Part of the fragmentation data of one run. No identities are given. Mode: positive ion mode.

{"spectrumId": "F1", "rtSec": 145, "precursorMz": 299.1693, "ions": [[135.067, 72], [143.095, 68], [150.087, 100], [151.092, 55], [171.131, 47], [177.117, 51], [257.256, 50], [259.019, 45], [264.029, 29], [281.249, 73], [283.166, 62], [297.240, 32]]}

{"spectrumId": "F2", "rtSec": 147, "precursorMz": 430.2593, "ions": [[131.113, 10], [163.097, 14], [174.110, 57], [226.128, 12], [228.120, 19], [229.121, 21], [279.145, 10], [306.191, 12], [306.208, 12], [350.225, 22], [351.219, 21], [385.205, 64], [386.207, 31], [394.162, 11], [394.239, 37], [395.244, 14], [410.156, 13], [412.254, 100], [414.258, 10], [418.895, 14], [428.252, 12], [430.263, 67]]}

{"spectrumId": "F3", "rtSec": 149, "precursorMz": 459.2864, "ions": [[88.107, 4], [116.066, 6], [131.074, 5], [160.088, 5], [176.134, 5], [204.121, 20], [205.125, 5], [218.138, 13], [248.143, 16], [249.154, 4], [262.165, 11], [292.177, 12], [293.186, 8], [307.188, 6], [336.202, 24], [380.227, 7], [412.248, 23], [414.268, 11], [424.263, 5], [442.264, 100], [443.266, 28], [457.273, 9]]}

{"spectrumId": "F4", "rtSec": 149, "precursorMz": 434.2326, "ions": [[130.056, 3], [182.057, 3], [200.140, 3], [217.102, 7], [225.095, 3], [228.121, 26], [231.107, 3], [285.150, 3], [305.161, 4], [307.137, 2], [393.026, 2], [414.330, 3], [415.123, 3], [415.267, 2], [425.201, 4], [426.210, 4], [432.169, 1], [432.284, 2], [434.233, 100]]}

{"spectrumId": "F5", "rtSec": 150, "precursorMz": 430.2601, "ions": [[86.055, 3], [133.084, 3], [147.067, 6], [192.089, 3], [207.114, 3], [208.145, 4], [218.147, 7], [221.137, 4], [228.119, 15], [235.114, 4], [236.124, 6], [251.145, 6], [283.189, 3], [306.191, 4], [339.207, 3], [367.190, 6], [385.207, 29], [387.206, 5], [394.273, 3], [412.261, 5], [414.267, 3], [430.266, 100]]}

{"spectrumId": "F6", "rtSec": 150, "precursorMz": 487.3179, "ions": [[160.096, 9], [204.122, 14], [248.149, 22], [292.173, 10], [336.202, 10], [380.227, 6], [414.271, 8], [424.251, 12], [442.264, 100], [443.266, 14]]}

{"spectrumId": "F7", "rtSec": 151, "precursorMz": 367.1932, "ions": [[158.092, 4], [175.118, 100], [176.120, 11], [367.196, 52]]}

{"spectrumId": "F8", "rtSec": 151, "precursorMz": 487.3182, "ions": [[116.068, 8], [159.110, 6], [177.111, 7], [190.103, 12], [204.121, 15], [220.153, 12], [248.148, 47], [264.181, 8], [284.149, 5], [290.132, 5], [292.176, 49], [322.179, 9], [323.234, 6], [336.204, 16], [366.208, 6], [367.192, 13], [424.253, 15], [442.264, 100], [443.266, 24], [444.269, 14], [472.278, 18], [473.290, 6]]}

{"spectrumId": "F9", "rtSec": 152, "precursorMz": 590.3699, "ions": [[84.079, 8], [133.085, 6], [148.061, 11], [203.090, 7], [216.133, 6], [220.153, 10], [264.183, 7], [278.092, 8], [327.204, 6], [330.197, 6], [335.186, 7], [342.108, 6], [352.103, 6], [352.224, 20], [439.117, 7], [463.100, 7], [464.200, 6], [517.806, 11], [558.699, 7], [572.944, 6], [581.346, 7], [590.377, 100]]}

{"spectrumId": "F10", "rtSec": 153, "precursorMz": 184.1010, "ions": [[97.077, 5], [97.968, 9], [113.965, 9], [116.070, 11], [133.028, 5], [135.044, 9], [141.958, 31], [142.954, 4], [145.100, 5], [151.038, 83], [157.109, 5], [159.968, 7], [160.972, 5], [165.050, 21], [175.118, 100], [176.122, 10]]}

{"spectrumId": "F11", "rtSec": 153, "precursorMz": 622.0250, "ions": [[153.093, 2], [168.972, 2], [196.920, 2], [205.084, 2], [248.915, 3], [261.954, 2], [270.929, 2], [290.922, 2], [307.199, 2], [331.954, 4], [375.953, 2], [398.187, 2], [413.977, 4], [475.996, 5], [477.985, 2], [528.146, 2], [540.008, 10], [540.703, 2], [578.021, 2], [614.929, 2], [619.625, 2], [622.026, 100]]}

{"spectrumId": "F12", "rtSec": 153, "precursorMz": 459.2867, "ions": [[131.066, 5], [133.088, 20], [175.114, 6], [177.112, 13], [219.140, 9], [235.102, 5], [262.167, 9], [288.185, 5], [306.198, 18], [307.185, 10], [356.660, 5], [371.219, 6], [394.253, 5], [395.250, 6], [412.248, 17], [413.257, 6], [415.250, 100], [415.324, 6], [416.254, 16], [442.258, 18], [443.261, 12], [452.246, 5]]}

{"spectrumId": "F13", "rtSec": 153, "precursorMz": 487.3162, "ions": [[128.067, 33], [175.105, 30], [176.133, 35], [188.098, 42], [201.119, 32], [204.123, 66], [228.114, 29], [234.099, 28], [248.148, 88], [249.150, 35], [263.141, 30], [362.191, 30], [367.192, 47], [381.167, 36], [434.931, 37], [442.266, 100], [452.247, 28], [466.702, 29], [470.262, 73], [471.270, 38], [472.214, 33], [472.282, 69]]}

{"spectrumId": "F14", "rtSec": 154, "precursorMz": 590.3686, "ions": [[105.044, 5], [136.079, 5], [167.089, 5], [186.063, 6], [186.122, 5], [220.153, 4], [229.122, 4], [264.179, 3], [301.098, 4], [308.204, 11], [338.177, 5], [356.126, 4], [365.215, 4], [440.283, 4], [486.793, 4], [497.161, 3], [503.003, 4], [536.293, 4], [545.325, 4], [587.835, 4], [588.349, 5], [590.376, 100]]}

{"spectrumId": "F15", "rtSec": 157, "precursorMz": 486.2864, "ions": [[89.059, 6], [132.051, 4], [144.071, 7], [160.096, 6], [204.123, 29], [205.124, 8], [218.140, 5], [248.148, 34], [249.150, 6], [264.178, 10], [269.170, 4], [292.174, 28], [308.199, 6], [336.200, 33], [337.218, 4], [380.225, 9], [381.237, 3], [442.262, 15], [458.299, 10], [468.281, 8], [470.269, 5], [486.290, 100]]}

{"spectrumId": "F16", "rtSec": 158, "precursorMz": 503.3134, "ions": [[160.096, 6], [204.122, 13], [205.126, 5], [228.115, 4], [248.149, 20], [249.150, 5], [292.176, 22], [336.201, 13], [337.205, 5], [350.179, 5], [352.230, 4], [381.228, 5], [458.301, 5], [468.286, 8], [486.290, 100], [487.296, 27], [488.293, 8], [501.298, 5]]}

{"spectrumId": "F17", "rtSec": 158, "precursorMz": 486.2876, "ions": [[114.092, 8], [160.093, 10], [170.055, 7], [171.064, 7], [185.133, 6], [204.122, 20], [246.177, 7], [248.148, 48], [277.830, 8], [291.177, 7], [292.178, 38], [293.179, 12], [297.088, 8], [336.196, 31], [353.244, 7], [415.088, 7], [424.263, 11], [435.835, 8], [458.293, 13], [459.293, 7], [484.335, 6], [486.290, 100]]}

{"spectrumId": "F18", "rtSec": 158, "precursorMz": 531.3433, "ions": [[91.055, 4], [117.077, 6], [201.124, 5], [204.122, 9], [205.126, 8], [205.177, 5], [234.131, 5], [248.148, 35], [263.143, 5], [292.172, 26], [293.173, 6], [295.165, 5], [322.183, 8], [336.201, 21], [337.196, 5], [421.900, 5], [458.959, 5], [486.288, 100], [486.553, 6], [487.297, 20], [516.294, 26], [531.349, 8]]}

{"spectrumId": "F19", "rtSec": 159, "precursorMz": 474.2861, "ions": [[86.066, 8], [114.068, 12], [127.156, 9], [176.122, 7], [181.087, 8], [218.127, 7], [220.063, 7], [271.107, 14], [292.046, 7], [301.180, 6], [347.142, 6], [373.110, 10], [414.264, 8], [429.247, 22], [430.237, 7], [439.735, 15], [455.242, 8], [456.282, 28], [457.281, 18], [459.279, 15], [472.269, 10], [474.291, 100]]}

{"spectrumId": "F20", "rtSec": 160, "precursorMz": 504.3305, "ions": [[89.060, 4], [131.069, 3], [133.084, 7], [134.096, 3], [173.133, 2], [177.112, 3], [186.123, 3], [218.131, 2], [220.153, 2], [249.148, 2], [254.144, 2], [264.179, 2], [292.166, 2], [294.942, 2], [327.205, 3], [371.225, 3], [459.279, 22], [460.279, 4], [486.251, 2], [486.287, 9], [487.262, 2], [504.336, 100]]}

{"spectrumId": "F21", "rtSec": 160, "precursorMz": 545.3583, "ions": [[160.095, 19], [174.114, 26], [204.122, 57], [218.138, 14], [248.149, 37], [262.160, 17], [292.168, 10], [306.195, 12], [336.206, 15], [350.215, 25], [352.231, 10], [379.216, 10], [380.225, 34], [394.247, 32], [395.238, 10], [424.249, 17], [497.216, 15], [500.306, 74], [501.310, 22], [502.324, 16], [530.313, 100], [531.318, 13]]}

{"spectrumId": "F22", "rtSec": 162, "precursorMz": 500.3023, "ions": [[89.066, 11], [133.083, 13], [177.111, 10], [218.136, 20], [240.125, 9], [245.124, 9], [262.128, 9], [262.167, 100], [263.168, 21], [306.190, 94], [307.195, 37], [350.219, 80], [351.214, 18], [394.243, 35], [438.275, 21], [439.298, 11], [458.299, 13], [459.286, 30], [486.287, 32], [497.233, 25], [498.249, 29], [500.301, 76]]}

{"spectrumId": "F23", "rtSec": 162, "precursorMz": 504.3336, "ions": [[89.055, 1], [131.063, 1], [133.085, 7], [134.088, 1], [177.111, 2], [191.106, 1], [221.141, 1], [227.099, 1], [263.173, 1], [265.169, 1], [266.005, 1], [327.197, 1], [458.293, 1], [459.282, 16], [460.282, 6], [461.294, 1], [484.288, 1], [485.268, 1], [486.293, 6], [487.302, 3], [488.301, 1], [504.336, 100]]}

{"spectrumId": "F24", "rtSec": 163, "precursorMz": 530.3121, "ions": [[149.093, 3], [204.123, 11], [220.146, 4], [248.150, 22], [250.144, 3], [264.171, 3], [292.178, 33], [293.178, 3], [308.203, 4], [336.199, 44], [337.206, 5], [352.226, 3], [380.227, 17], [381.226, 5], [424.258, 5], [425.255, 5], [458.286, 4], [486.280, 5], [502.322, 10], [512.309, 4], [513.309, 3], [530.315, 100]]}

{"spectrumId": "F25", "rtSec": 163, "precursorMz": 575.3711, "ions": [[160.099, 5], [204.125, 12], [248.150, 10], [264.175, 6], [292.172, 30], [336.200, 35], [380.223, 18], [424.266, 8], [502.314, 8], [530.317, 100], [531.320, 24], [532.326, 6], [560.321, 11]]}

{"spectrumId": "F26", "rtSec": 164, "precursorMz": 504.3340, "ions": [[103.041, 14], [104.047, 7], [129.104, 12], [133.086, 14], [175.097, 7], [177.115, 7], [235.124, 7], [265.159, 7], [292.166, 6], [297.236, 7], [398.250, 7], [427.271, 7], [441.234, 6], [454.294, 6], [458.315, 7], [459.285, 35], [460.279, 11], [486.293, 49], [487.243, 13], [487.289, 12], [489.246, 6], [504.332, 100]]}

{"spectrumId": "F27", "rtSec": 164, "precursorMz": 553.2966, "ions": [[115.961, 55], [209.089, 88], [234.011, 100], [269.098, 72], [282.108, 66], [314.961, 46], [336.173, 70], [340.074, 53], [341.185, 61], [348.212, 67], [374.164, 44], [384.242, 79], [385.883, 64], [415.913, 29], [480.206, 43], [482.073, 75], [493.181, 48], [498.221, 48], [508.255, 45], [521.190, 30], [528.347, 38], [534.317, 53]]}

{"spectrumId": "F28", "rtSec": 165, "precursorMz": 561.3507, "ions": [[79.055, 6], [130.051, 7], [133.064, 8], [157.100, 6], [174.111, 20], [218.140, 29], [262.130, 8], [262.162, 23], [263.170, 13], [306.193, 21], [307.188, 9], [350.210, 11], [351.212, 13], [394.241, 21], [395.249, 6], [438.268, 21], [526.282, 7], [526.319, 8], [543.305, 10], [544.333, 100], [545.336, 36], [546.334, 10]]}

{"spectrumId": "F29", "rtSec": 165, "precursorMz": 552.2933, "ions": [[178.120, 26], [193.115, 16], [207.118, 20], [218.103, 14], [219.144, 17], [220.123, 16], [264.027, 14], [279.087, 19], [294.182, 14], [344.911, 14], [368.221, 17], [425.978, 16], [446.450, 15], [494.772, 17], [511.230, 20], [533.337, 17], [534.992, 16], [538.293, 15], [549.366, 66], [550.252, 29], [550.373, 19], [552.300, 100]]}

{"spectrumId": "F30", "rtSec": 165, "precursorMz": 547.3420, "ions": [[91.049, 21], [133.085, 33], [174.114, 20], [177.115, 18], [201.119, 18], [218.139, 41], [262.136, 29], [262.161, 36], [306.188, 100], [336.200, 19], [350.213, 23], [351.227, 31], [394.240, 62], [395.246, 34], [396.239, 23], [438.269, 43], [503.310, 43], [504.307, 22], [510.294, 19], [530.307, 34], [544.325, 33], [545.335, 43]]}

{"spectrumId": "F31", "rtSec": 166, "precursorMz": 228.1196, "ions": [[103.078, 32], [181.942, 20], [186.956, 18], [195.894, 7], [228.116, 100]]}

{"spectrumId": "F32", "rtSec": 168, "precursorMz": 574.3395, "ions": [[160.101, 7], [204.121, 30], [220.149, 5], [248.147, 13], [253.166, 5], [264.178, 11], [292.173, 38], [293.176, 9], [336.200, 55], [337.199, 9], [352.228, 8], [380.227, 21], [424.246, 6], [425.247, 5], [468.283, 6], [530.330, 4], [531.323, 6], [546.358, 6], [556.337, 8], [558.314, 6], [571.294, 5], [574.341, 100]]}

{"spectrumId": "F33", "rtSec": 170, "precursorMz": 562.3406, "ions": [[89.049, 4], [103.038, 6], [129.072, 6], [133.092, 5], [165.116, 8], [174.114, 4], [175.089, 5], [177.111, 4], [191.089, 5], [241.111, 5], [247.145, 4], [253.178, 4], [283.116, 4], [307.144, 4], [339.210, 4], [418.916, 5], [484.888, 4], [486.231, 5], [517.296, 7], [518.286, 7], [546.342, 3], [562.344, 100]]}

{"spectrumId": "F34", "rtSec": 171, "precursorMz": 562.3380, "ions": [[89.061, 6], [133.084, 36], [175.091, 5], [177.114, 28], [207.119, 6], [221.138, 7], [223.162, 5], [265.170, 8], [293.108, 4], [320.112, 5], [386.220, 7], [392.164, 4], [412.761, 4], [414.006, 5], [415.230, 6], [422.989, 6], [498.346, 7], [517.283, 7], [543.289, 7], [544.318, 13], [547.330, 100], [548.335, 22]]}

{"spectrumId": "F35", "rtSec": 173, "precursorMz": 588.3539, "ions": [[132.101, 20], [133.089, 25], [177.117, 17], [262.161, 65], [276.181, 25], [306.191, 64], [309.206, 17], [350.213, 91], [363.134, 18], [394.241, 63], [438.265, 49], [482.312, 19], [503.111, 17], [547.354, 31], [553.338, 19], [574.349, 28], [582.083, 28], [585.286, 100], [586.086, 18], [586.282, 34], [586.804, 21], [588.355, 67]]}

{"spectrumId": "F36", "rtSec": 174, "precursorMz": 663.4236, "ions": [[190.107, 18], [204.123, 17], [239.122, 20], [248.146, 14], [264.180, 17], [273.078, 13], [276.145, 18], [292.172, 37], [322.184, 16], [336.198, 54], [366.251, 17], [380.225, 39], [469.282, 18], [498.288, 24], [542.305, 28], [556.326, 15], [590.377, 16], [618.367, 100], [619.373, 59], [622.031, 95], [637.995, 22], [648.386, 30]]}

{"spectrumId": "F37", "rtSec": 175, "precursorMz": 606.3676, "ions": [[81.032, 15], [103.037, 12], [131.067, 15], [144.066, 13], [153.065, 15], [163.098, 18], [190.093, 12], [195.095, 12], [205.069, 12], [240.126, 12], [270.180, 17], [278.164, 12], [284.120, 11], [310.206, 15], [323.216, 14], [376.188, 11], [441.284, 18], [548.320, 12], [561.308, 15], [588.379, 11], [591.359, 25], [606.367, 100]]}

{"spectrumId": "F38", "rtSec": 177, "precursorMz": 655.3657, "ions": [[96.089, 41], [261.129, 60], [271.166, 30], [279.092, 26], [288.153, 45], [324.222, 49], [349.181, 84], [371.226, 28], [377.131, 37], [435.191, 35], [437.871, 29], [446.280, 36], [471.027, 31], [535.205, 25], [559.051, 44], [585.129, 31], [586.321, 55], [597.766, 28], [599.915, 45], [641.214, 33], [652.488, 42], [653.320, 100]]}

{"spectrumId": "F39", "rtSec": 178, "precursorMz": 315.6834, "ions": [[89.058, 48], [133.086, 100], [172.033, 36], [174.114, 53], [177.108, 70], [186.095, 49], [201.009, 22], [201.044, 23], [249.897, 35], [255.807, 13], [262.165, 40], [284.187, 39], [285.158, 91], [290.011, 30], [293.048, 40], [293.149, 67], [297.246, 42], [298.021, 46], [307.173, 57]]}

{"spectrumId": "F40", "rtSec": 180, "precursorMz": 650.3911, "ions": [[136.074, 4], [169.084, 8], [262.168, 5], [305.054, 5], [327.177, 6], [327.197, 6], [338.874, 6], [351.218, 5], [400.806, 5], [419.256, 6], [448.203, 6], [455.194, 4], [455.251, 4], [540.700, 4], [545.196, 6], [575.228, 6], [593.270, 5], [594.620, 7], [630.334, 5], [632.389, 7], [648.311, 5], [650.394, 100]]}

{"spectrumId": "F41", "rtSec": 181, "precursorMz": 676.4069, "ions": [[173.112, 21], [177.115, 25], [178.128, 20], [232.928, 24], [242.124, 26], [306.217, 21], [350.217, 46], [376.165, 25], [394.245, 61], [395.252, 20], [438.265, 41], [482.294, 83], [500.088, 20], [533.062, 27], [591.356, 30], [632.375, 23], [635.391, 31], [662.402, 20], [673.331, 100], [673.485, 24], [674.323, 39], [676.406, 76]]}

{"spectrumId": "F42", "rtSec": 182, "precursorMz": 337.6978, "ions": [[89.059, 100], [133.086, 58], [143.101, 28], [146.029, 13], [151.094, 31], [177.109, 50], [179.134, 21], [189.045, 14], [208.014, 15], [212.034, 16], [229.141, 23], [233.073, 21], [241.106, 24], [254.133, 22], [261.138, 18], [285.118, 13], [287.137, 19], [315.160, 17], [319.290, 12], [321.128, 22], [329.188, 76], [336.060, 14]]}

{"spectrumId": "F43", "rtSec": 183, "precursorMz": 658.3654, "ions": [[159.067, 4], [233.117, 4], [251.125, 4], [266.169, 4], [280.127, 5], [332.118, 4], [349.179, 4], [352.975, 4], [367.217, 4], [368.989, 5], [444.262, 5], [447.235, 4], [449.122, 7], [458.299, 4], [527.184, 5], [547.921, 4], [576.381, 4], [589.476, 5], [616.378, 5], [655.500, 5], [655.973, 4], [658.368, 100]]}

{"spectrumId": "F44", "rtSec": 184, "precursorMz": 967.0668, "ions": [[228.119, 7], [677.991, 5], [789.979, 14], [921.144, 4], [922.011, 100], [922.294, 4], [923.010, 16], [924.030, 6]]}

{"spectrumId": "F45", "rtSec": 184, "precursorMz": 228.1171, "ions": [[122.065, 81], [141.955, 79], [155.113, 100], [189.994, 61], [190.995, 79], [210.111, 55], [211.064, 61]]}

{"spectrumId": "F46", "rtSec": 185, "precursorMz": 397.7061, "ions": [[121.027, 63], [139.113, 15], [191.001, 12], [194.998, 18], [200.102, 14], [209.011, 19], [223.022, 22], [224.026, 12], [232.034, 18], [241.029, 15], [246.134, 12], [257.055, 21], [282.035, 13], [311.016, 31], [319.047, 14], [329.014, 13], [362.687, 13], [367.157, 14], [372.743, 13], [379.069, 25], [387.718, 12], [397.706, 100]]}

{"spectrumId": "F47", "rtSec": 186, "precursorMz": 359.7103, "ions": [[89.059, 31], [105.033, 49], [133.085, 100], [133.115, 26], [155.098, 47], [166.088, 38], [177.113, 64], [188.118, 35], [193.065, 34], [195.094, 39], [199.185, 31], [210.114, 39], [221.133, 32], [232.123, 94], [233.057, 30], [262.137, 38], [306.206, 31], [340.205, 51], [349.224, 48], [351.193, 54], [351.698, 36], [352.700, 44]]}

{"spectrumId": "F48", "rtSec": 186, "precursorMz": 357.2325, "ions": [[89.060, 96], [102.067, 28], [133.088, 42], [134.086, 23], [147.070, 14], [177.109, 21], [199.127, 32], [221.138, 38], [228.113, 14], [244.081, 15], [245.133, 15], [255.164, 15], [277.104, 20], [285.191, 13], [296.176, 19], [340.209, 100], [340.242, 18], [342.206, 18], [350.217, 14], [351.196, 37], [354.213, 16], [355.341, 14]]}

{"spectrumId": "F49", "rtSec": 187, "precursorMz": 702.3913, "ions": [[121.106, 8], [133.083, 8], [140.055, 9], [180.064, 12], [191.100, 9], [237.155, 13], [295.162, 11], [316.158, 9], [327.029, 11], [343.081, 8], [352.854, 8], [404.878, 9], [455.688, 12], [574.262, 10], [617.137, 9], [634.018, 9], [635.552, 8], [664.112, 8], [667.145, 8], [699.430, 8], [700.375, 8], [702.395, 100]]}

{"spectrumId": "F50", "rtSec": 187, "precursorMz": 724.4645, "ions": [[109.060, 14], [115.076, 11], [133.084, 13], [147.124, 15], [171.149, 14], [256.091, 11], [292.779, 11], [308.189, 15], [355.155, 9], [357.210, 10], [380.990, 12], [412.243, 12], [415.182, 10], [429.212, 14], [500.599, 16], [510.267, 13], [575.773, 15], [592.332, 11], [637.367, 11], [643.352, 10], [656.011, 10], [724.470, 100]]}

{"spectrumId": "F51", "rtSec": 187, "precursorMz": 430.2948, "ions": [[89.060, 13], [130.093, 14], [133.087, 27], [147.098, 49], [228.122, 25], [233.072, 11], [235.153, 26], [277.107, 11], [293.194, 12], [297.195, 12], [312.897, 11], [336.204, 13], [337.203, 13], [351.228, 11], [355.236, 13], [371.167, 12], [395.214, 13], [413.274, 100], [413.348, 11], [414.279, 51], [421.672, 10], [430.300, 40]]}

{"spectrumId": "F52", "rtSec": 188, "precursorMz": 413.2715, "ions": [[89.058, 45], [90.062, 25], [161.117, 34], [167.173, 20], [207.096, 20], [221.137, 20], [226.102, 48], [228.116, 100], [266.111, 28], [277.099, 20], [306.164, 39], [317.143, 20], [377.156, 25], [380.239, 21], [381.229, 28], [381.691, 25], [382.241, 22], [391.130, 24], [397.175, 22], [397.711, 32], [398.230, 27], [398.757, 30]]}

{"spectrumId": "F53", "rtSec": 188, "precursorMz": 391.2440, "ions": [[89.060, 74], [133.084, 51], [160.976, 32], [177.110, 61], [204.073, 48], [225.018, 35], [227.173, 42], [229.125, 33], [247.108, 34], [262.164, 33], [285.141, 48], [306.190, 41], [308.112, 31], [318.164, 29], [347.181, 30], [350.212, 90], [352.153, 38], [353.212, 36], [356.152, 32], [367.167, 50], [389.185, 100], [389.686, 68]]}

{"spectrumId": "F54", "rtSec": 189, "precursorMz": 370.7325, "ions": [[89.061, 70], [133.087, 100], [141.053, 13], [155.101, 22], [177.110, 51], [178.107, 10], [199.122, 21], [199.139, 12], [203.128, 17], [220.124, 14], [221.144, 19], [240.152, 9], [243.147, 30], [265.162, 15], [287.172, 10], [295.195, 9], [340.215, 11], [351.224, 9], [354.225, 22], [362.226, 42], [362.723, 15], [370.732, 10]]}

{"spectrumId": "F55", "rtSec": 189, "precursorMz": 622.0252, "ions": [[103.040, 2], [225.919, 2], [227.925, 2], [229.122, 2], [229.918, 2], [247.932, 2], [248.915, 4], [254.931, 3], [269.937, 4], [289.941, 3], [291.938, 3], [309.967, 2], [331.951, 3], [334.926, 2], [357.238, 2], [411.162, 2], [413.978, 3], [455.986, 3], [540.003, 13], [558.021, 2], [602.390, 2], [622.031, 100]]}

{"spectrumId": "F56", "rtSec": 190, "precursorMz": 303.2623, "ions": [[97.063, 8], [111.120, 8], [127.108, 10], [176.123, 10], [184.166, 100], [185.170, 9], [186.992, 7], [195.071, 8], [205.041, 10], [209.050, 9], [241.985, 5], [245.070, 9], [246.133, 10], [249.133, 5], [259.176, 5], [269.111, 10], [286.183, 6], [301.089, 9], [303.261, 81]]}

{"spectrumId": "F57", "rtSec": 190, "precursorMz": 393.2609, "ions": [[89.061, 61], [90.063, 68], [133.099, 68], [135.105, 36], [139.047, 81], [177.110, 73], [183.078, 84], [219.107, 53], [268.066, 81], [272.218, 63], [309.151, 43], [323.166, 53], [331.146, 39], [349.186, 44], [353.226, 57], [356.913, 72], [357.200, 57], [364.168, 64], [372.213, 56], [374.140, 46], [376.203, 100], [391.200, 83]]}

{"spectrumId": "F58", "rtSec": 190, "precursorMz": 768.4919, "ions": [[177.125, 11], [185.118, 10], [218.085, 12], [226.083, 10], [227.133, 12], [257.077, 10], [286.065, 16], [291.189, 10], [315.023, 13], [325.787, 10], [362.984, 12], [364.207, 11], [395.263, 14], [551.618, 15], [695.337, 10], [723.432, 17], [723.468, 13], [726.367, 10], [750.396, 10], [750.452, 11], [766.427, 18], [768.490, 100]]}

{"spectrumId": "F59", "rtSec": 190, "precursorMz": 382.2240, "ions": [[89.060, 76], [133.085, 71], [133.120, 28], [177.112, 81], [185.095, 20], [188.072, 21], [201.121, 22], [246.164, 20], [261.139, 21], [262.130, 23], [283.080, 25], [298.157, 22], [299.164, 35], [311.159, 27], [363.139, 22], [363.231, 24], [371.233, 24], [371.731, 39], [372.242, 30], [373.212, 100], [373.709, 60], [377.423, 26]]}

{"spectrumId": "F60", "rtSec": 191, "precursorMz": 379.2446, "ions": [[87.036, 27], [89.060, 100], [103.042, 46], [103.071, 30], [133.084, 75], [162.139, 41], [165.102, 25], [166.093, 29], [177.107, 36], [188.102, 26], [199.127, 28], [210.111, 41], [221.139, 26], [252.165, 31], [261.883, 30], [277.178, 23], [279.142, 25], [309.968, 24], [331.224, 23], [357.821, 22], [362.262, 27], [373.207, 23]]}

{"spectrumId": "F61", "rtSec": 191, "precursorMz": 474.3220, "ions": [[89.059, 44], [133.084, 12], [140.104, 15], [161.114, 18], [207.095, 13], [228.170, 17], [249.134, 13], [255.021, 13], [255.175, 15], [293.197, 25], [298.189, 15], [304.186, 18], [360.985, 12], [395.251, 13], [419.167, 19], [434.166, 12], [439.241, 15], [442.232, 15], [457.303, 68], [458.302, 23], [472.334, 19], [474.329, 100]]}

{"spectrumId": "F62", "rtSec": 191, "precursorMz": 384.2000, "ions": [[87.045, 25], [87.060, 20], [89.062, 100], [103.039, 22], [175.053, 19], [175.851, 29], [177.120, 39], [221.140, 53], [227.175, 22], [235.117, 23], [294.095, 26], [311.160, 33], [318.854, 20], [319.209, 20], [337.152, 25], [339.252, 19], [342.116, 28], [365.039, 23], [372.243, 24], [373.691, 23], [382.166, 20], [382.234, 27]]}

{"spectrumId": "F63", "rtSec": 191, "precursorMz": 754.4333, "ions": [[103.038, 16], [131.069, 12], [177.112, 19], [191.093, 9], [205.121, 12], [228.131, 10], [275.109, 9], [288.138, 12], [296.185, 10], [341.209, 9], [381.231, 9], [391.090, 9], [469.878, 9], [502.133, 10], [511.100, 10], [645.113, 9], [662.801, 15], [676.435, 11], [707.417, 9], [738.312, 9], [738.422, 14], [754.444, 100]]}

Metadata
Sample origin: Homo sapiens
Mass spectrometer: maXis
Preparation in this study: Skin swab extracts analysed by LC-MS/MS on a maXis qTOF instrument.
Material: skin swab extract
Project: skin swabs
Accession: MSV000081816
